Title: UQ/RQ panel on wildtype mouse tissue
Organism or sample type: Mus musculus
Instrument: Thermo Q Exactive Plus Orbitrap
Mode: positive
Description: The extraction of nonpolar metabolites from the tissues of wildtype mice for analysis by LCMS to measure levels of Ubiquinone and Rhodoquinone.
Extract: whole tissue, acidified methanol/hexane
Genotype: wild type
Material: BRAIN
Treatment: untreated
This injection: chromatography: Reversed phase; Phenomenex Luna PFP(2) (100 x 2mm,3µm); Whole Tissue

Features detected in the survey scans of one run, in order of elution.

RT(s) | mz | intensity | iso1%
583 | 904.494 | 6.9e4 | -
583 | 822.943 | 5.0e4 | -
583 | 700.538 | 3.6e4 | -
583 | 726.543 | 3.0e4 | -
583 | 723.510 | 3.6e4 | -
583 | 785.479 | 8.8e4 | -
583 | 760.357 | 8.7e4 | -
583 | 786.040 | 8.4e4 | -
583 | 820.956 | 7.7e4 | -
583 | 879.992 | 7.0e4 | -
583 | 773.034 | 7.0e4 | -
583 | 631.549 | 6.6e4 | -
583 | 894.973 | 6.5e4 | -
583 | 765.239 | 5.3e4 | -
583 | 610.740 | 4.8e4 | 57
583 | 911.951 | 4.7e4 | -
583 | 611.537 | 2.6e4 | -
583 | 818.979 | 8.4e4 | -
583 | 775.508 | 8.4e4 | -
583 | 783.034 | 8.4e4 | -
583 | 955.427 | 6.3e4 | -
583 | 988.430 | 5.5e4 | -
583 | 920.966 | 5.4e4 | -
583 | 617.588 | 4.8e4 | -
583 | 632.637 | 4.8e4 | -
583 | 615.577 | 4.6e4 | -
583 | 781.040 | 3.9e4 | -
583 | 759.458 | 3.0e4 | -
583 | 847.986 | 8.4e4 | -
583 | 811.006 | 7.7e4 | -
583 | 972.405 | 7.1e4 | -
583 | 964.429 | 6.2e4 | -
583 | 872.990 | 5.9e4 | -
583 | 997.418 | 5.4e4 | -
583 | 949.957 | 4.8e4 | -
583 | 639.572 | 4.3e4 | -
583 | 668.618 | 2.8e4 | -
583 | 918.448 | 8.7e4 | -
583 | 908.951 | 7.8e4 | -
583 | 941.438 | 7.6e4 | 65
